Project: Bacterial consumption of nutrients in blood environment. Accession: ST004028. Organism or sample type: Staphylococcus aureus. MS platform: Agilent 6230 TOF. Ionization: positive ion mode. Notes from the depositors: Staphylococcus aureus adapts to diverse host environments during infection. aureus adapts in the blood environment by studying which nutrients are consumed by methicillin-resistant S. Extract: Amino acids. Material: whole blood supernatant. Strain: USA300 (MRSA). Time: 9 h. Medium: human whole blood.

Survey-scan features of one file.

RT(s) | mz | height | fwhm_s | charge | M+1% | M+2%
96 | 384.150 | 5.0e4 | 28 | - | - | -
96 | 55.029 | 4.3e4 | 38 | - | - | -
97 | 157.027 | 8.7e5 | 12 | 1 | 4 | -
97 | 98.984 | 6.2e5 | 12 | - | - | -
97 | 215.071 | 1.3e5 | 11 | 1 | 8 | -
97 | 121.120 | 1.3e5 | 37 | - | - | -
97 | 198.055 | 1.2e5 | 13 | - | - | -
97 | 140.011 | 6.7e4 | 12 | - | - | -
97 | 145.021 | 6.2e4 | 5 | - | - | -
97 | 116.070 | 6.0e4 | 39 | - | - | -
97 | 217.093 | 4.7e4 | 8 | - | - | -
98 | 114.091 | 8.0e5 | 7 | 1 | 9 | -
98 | 172.134 | 2.1e5 | 7 | 1 | 12 | -
98 | 197.131 | 1.9e5 | 7 | - | - | -
98 | 155.119 | 1.3e5 | 6 | 1 | 12 | -
98 | 74.060 | 7.8e4 | 11 | - | - | -
98 | 132.100 | 5.2e4 | 31 | - | - | -
98 | 87.057 | 4.9e4 | 8 | - | - | -
98 | 255.173 | 4.6e4 | 7 | 1 | 24 | -
99 | 104.070 | 1.8e5 | 7 | - | - | -
99 | 120.107 | 1.8e5 | 36 | - | - | -
99 | 106.090 | 9.4e4 | 39 | - | - | -
99 | 132.135 | 4.8e4 | 7 | - | - | -
99 | 496.306 | 4.3e4 | 16 | - | - | -
99 | 238.158 | 4.0e4 | 7 | - | - | -
100 | 74.097 | 1.4e6 | 12 | - | - | -
100 | 195.091 | 1.9e5 | 5 | 1 | 11 | -
100 | 75.096 | 1.0e5 | 9 | - | - | -
100 | 115.121 | 9.0e4 | 12 | - | - | -
100 | 228.135 | 4.8e4 | 7 | - | - | -
101 | 101.073 | 9.1e5 | 29 | - | - | -
102 | 60.046 | 5.7e6 | 39 | - | - | -
102 | 118.089 | 2.6e6 | 39 | - | - | -
102 | 189.090 | 7.2e4 | 8 | - | - | -
103 | 169.037 | 1.1e5 | 7 | 1 | 8 | 23
103 | 466.114 | 5.5e4 | 27 | 1 | 27 | 57
104 | 455.216 | 2.3e5 | 20 | 1 | 25 | 6
104 | 109.075 | 7.6e4 | 5 | - | - | -
104 | 378.193 | 5.3e4 | 21 | - | - | -
104 | 179.097 | 4.9e4 | 15 | - | - | -
104 | 410.051 | 4.3e4 | 27 | - | - | -
105 | 201.089 | 4.2e4 | 7 | - | - | -
109 | 228.132 | 5.0e4 | 10 | - | - | -
110 | 484.250 | 4.8e4 | 6 | - | - | -
111 | 121.046 | 8.1e5 | 6 | - | - | -
112 | 107.079 | 1.4e5 | 15 | - | - | -
113 | 395.080 | 8.8e4 | 9 | 1 | 12 | -
115 | 60.043 | 2.6e6 | 6 | - | - | -
115 | 130.157 | 1.5e6 | 7 | - | - | -
115 | 118.085 | 1.2e6 | 6 | - | - | -
115 | 157.025 | 4.9e5 | 7 | 1 | 4 | -
115 | 101.069 | 4.2e5 | 6 | - | - | -
115 | 98.982 | 3.3e5 | 7 | - | - | -
115 | 409.185 | 1.4e5 | 22 | 1 | 26 | 20
115 | 353.123 | 1.2e5 | 22 | 1 | 21 | 20
115 | 88.073 | 9.2e4 | 6 | - | - | -
115 | 84.078 | 8.0e4 | 6 | - | - | -
115 | 171.184 | 7.2e4 | 7 | - | - | -
115 | 652.249 | 6.8e4 | 11 | 1 | 33 | 12
115 | 282.279 | 4.6e4 | 12 | 1 | 21 | -
115 | 296.021 | 3.8e4 | 12 | - | - | -
115 | 471.105 | 3.8e4 | 14 | - | - | -
116 | 59.055 | 2.0e6 | 12 | - | - | -
116 | 162.076 | 1.2e5 | 12 | - | - | -
116 | 81.028 | 4.0e4 | 12 | - | - | -
117 | 100.074 | 8.9e5 | 8 | - | - | -
117 | 158.116 | 1.7e5 | 6 | - | - | -
117 | 122.091 | 1.1e5 | 12 | - | - | -
117 | 141.100 | 1.0e5 | 6 | - | - | -
117 | 539.209 | 5.2e4 | 10 | 1 | 30 | -
117 | 179.092 | 4.8e4 | 12 | - | - | -
120 | 61.030 | 1.3e7 | 5 | 1 | 2 | -
120 | 119.069 | 9.2e6 | 5 | 1 | 6 | -
120 | 102.054 | 2.5e6 | 5 | 1 | 5 | -
120 | 107.069 | 1.3e5 | 5 | 1 | 6 | -
120 | 143.083 | 3.9e4 | 5 | - | - | -
121 | 496.278 | 5.3e4 | 5 | 1 | 27 | -
122 | 177.112 | 8.3e4 | 5 | - | - | -
122 | 179.082 | 5.0e4 | 5 | - | - | -
122 | 368.233 | 4.4e4 | 5 | - | - | -
122 | 134.105 | 3.9e4 | 5 | - | - | -
123 | 409.175 | 1.3e5 | 5 | 1 | 27 | 22
123 | 353.212 | 7.4e4 | 5 | - | - | -
127 | 273.087 | 7.6e5 | 7 | 1 | 14 | -
128 | 334.084 | 2.2e5 | 8 | 1 | 14 | 7
128 | 197.105 | 4.7e4 | 5 | - | - | -
128 | 217.101 | 4.1e4 | 4 | - | - | -
131 | 395.083 | 7.5e4 | 11 | 1 | 15 | 12
131 | 139.078 | 5.5e4 | 6 | - | - | -
132 | 100.076 | 2.9e6 | 8 | - | - | -
132 | 158.119 | 5.2e5 | 6 | 1 | 10 | -
132 | 141.102 | 3.0e5 | 7 | 1 | 10 | -
132 | 199.147 | 2.6e5 | 6 | 1 | 13 | -
132 | 160.134 | 9.3e4 | 86 | - | - | -
132 | 146.116 | 6.0e4 | 99 | - | - | -
133 | 198.049 | 2.4e5 | 12 | 1 | 7 | -
133 | 258.109 | 3.9e4 | 5 | - | - | -
133 | 217.090 | 3.8e4 | 14 | - | - | -
133 | 417.045 | 3.8e4 | 182 | 1 | 19 | 16
134 | 157.027 | 6.7e5 | 12 | 1 | 4 | -
134 | 98.984 | 4.5e5 | 12 | - | - | -
134 | 409.186 | 2.0e5 | 15 | 1 | 23 | 19
134 | 353.124 | 1.7e5 | 14 | 1 | 21 | 20
134 | 215.071 | 1.0e5 | 12 | - | - | -
134 | 159.039 | 7.4e4 | 10 | - | - | -
134 | 140.011 | 5.2e4 | 12 | - | - | -
134 | 466.115 | 4.9e4 | 88 | - | - | -
134 | 410.052 | 4.2e4 | 60 | 1 | 21 | 60
134 | 171.043 | 3.8e4 | 31 | - | - | -
135 | 496.287 | 5.6e4 | 9 | 1 | 30 | -
135 | 212.107 | 5.0e4 | 7 | - | - | -
136 | 397.214 | 5.1e4 | 10 | 1 | 26 | -
140 | 137.046 | 3.3e6 | 8 | 1 | 7 | -
140 | 273.088 | 1.4e6 | 8 | 1 | 15 | 2
140 | 178.074 | 4.8e5 | 8 | - | - | -
140 | 195.090 | 4.3e5 | 8 | 1 | 12 | -
140 | 183.090 | 8.5e4 | 10 | - | - | -
140 | 197.106 | 8.0e4 | 8 | - | - | -
140 | 266.201 | 7.6e4 | 7 | 1 | 18 | -
140 | 210.137 | 7.5e4 | 7 | - | - | -
140 | 159.035 | 6.4e4 | 4 | - | - | -
140 | 295.070 | 4.5e4 | 8 | - | - | -
141 | 179.094 | 7.2e4 | 163 | - | - | -
143 | 262.064 | 7.8e4 | 7 | 1 | 12 | -
145 | 153.067 | 9.3e4 | 8 | - | - | -
146 | 79.021 | 6.1e4 | 9 | - | - | -
147 | 126.022 | 1.8e5 | 9 | 1 | 4 | 6
147 | 251.040 | 1.0e5 | 8 | 1 | 7 | 11
147 | 167.050 | 7.9e4 | 9 | - | - | -
147 | 184.066 | 5.4e4 | 10 | - | - | -
148 | 415.046 | 4.7e4 | 195 | - | - | -
149 | 59.056 | 4.3e6 | 189 | - | - | -
149 | 119.099 | 7.3e5 | 78 | - | - | -
149 | 105.088 | 2.5e5 | 89 | - | - | -
149 | 212.106 | 1.1e5 | 9 | 1 | 14 | -
149 | 75.044 | 9.8e4 | 100 | - | - | -
149 | 89.063 | 6.4e4 | 99 | - | - | -
150 | 282.282 | 9.9e4 | 100 | 1 | 24 | -
150 | 147.103 | 5.8e4 | 121 | - | - | -
153 | 133.091 | 7.0e4 | 52 | - | - | -
154 | 148.128 | 4.3e4 | 99 | - | - | -
155 | 117.092 | 2.5e6 | 105 | - | - | -
155 | 88.075 | 2.1e5 | 100 | - | - | -
155 | 338.345 | 2.1e5 | 99 | 1 | 25 | -
155 | 84.080 | 1.9e5 | 100 | - | - | -
155 | 129.102 | 8.0e4 | 104 | - | - | -
155 | 143.118 | 7.6e4 | 103 | 1 | 13 | -
157 | 484.260 | 5.7e4 | 198 | - | - | -
158 | 482.320 | 7.8e4 | 16 | 1 | 26 | -
159 | 134.082 | 4.8e4 | 95 | - | - | -
161 | 153.067 | 1.2e5 | 8 | 1 | 9 | -
161 | 199.110 | 5.1e4 | 25 | - | - | -
161 | 216.100 | 4.6e4 | 17 | - | - | -
162 | 79.021 | 7.0e4 | 8 | - | - | -
163 | 227.179 | 3.7e4 | 11 | - | - | -
164 | 251.040 | 1.2e5 | 9 | - | - | -
164 | 184.066 | 6.1e4 | 12 | 1 | 12 | 30
165 | 126.022 | 2.1e5 | 11 | 1 | 4 | 5
165 | 167.050 | 9.1e4 | 12 | 1 | 8 | 6
165 | 378.197 | 6.7e4 | 78 | 1 | 27 | -
165 | 466.335 | 4.3e4 | 11 | 1 | 30 | -
165 | 537.538 | 4.0e4 | 94 | 1 | 42 | -
170 | 106.086 | 1.2e5 | 106 | - | - | -
171 | 101.071 | 1.6e6 | 101 | - | - | -
171 | 120.102 | 2.2e5 | 92 | - | - | -
174 | 60.045 | 1.0e7 | 96 | - | - | -
174 | 118.086 | 4.9e6 | 95 | - | - | -
174 | 148.098 | 7.5e4 | 96 | - | - | -
174 | 144.049 | 5.9e4 | 13 | - | - | -
174 | 438.302 | 4.9e4 | 9 | 1 | 27 | -
180 | 482.325 | 1.2e5 | 8 | 1 | 27 | -
180 | 502.296 | 7.7e4 | 12 | 1 | 30 | -
181 | 258.221 | 1.2e5 | 10 | - | - | -
181 | 185.131 | 1.0e5 | 10 | 1 | 14 | -
181 | 133.089 | 6.0e4 | 6 | - | - | -
181 | 525.272 | 5.9e4 | 14 | - | - | -
181 | 314.289 | 5.6e4 | 10 | 1 | 23 | -
184 | 480.312 | 1.1e5 | 11 | 1 | 25 | -
187 | 133.093 | 5.6e4 | 27 | - | - | -
188 | 478.296 | 1.1e5 | 11 | 1 | 27 | -
190 | 454.297 | 8.7e4 | 11 | 1 | 27 | -
198 | 482.277 | 3.9e4 | 75 | 1 | 35 | -
200 | 380.260 | 7.3e4 | 11 | - | - | -
201 | 258.221 | 1.3e5 | 11 | 1 | 18 | -
201 | 185.131 | 9.7e4 | 9 | 1 | 14 | -
201 | 207.113 | 5.5e4 | 10 | - | - | -
201 | 314.289 | 4.6e4 | 9 | 1 | 22 | -
206 | 378.195 | 4.9e4 | 4 | - | - | -
206 | 133.090 | 4.7e4 | 54 | - | - | -
206 | 547.253 | 3.9e4 | 17 | - | - | -
220 | 162.079 | 1.5e5 | 201 | - | - | -
220 | 394.356 | 4.3e4 | 195 | 1 | 27 | -
221 | 124.086 | 7.4e4 | 114 | - | - | -
222 | 384.156 | 6.3e4 | 186 | - | - | -
223 | 399.310 | 5.4e4 | 168 | - | - | -
225 | 383.151 | 2.8e5 | 184 | - | - | -
225 | 443.339 | 5.0e4 | 191 | 1 | 29 | -
229 | 278.215 | 4.2e4 | 182 | - | - | -
231 | 194.120 | 5.6e4 | 167 | 1 | 20 | -
231 | 245.100 | 4.8e4 | 12 | - | - | -
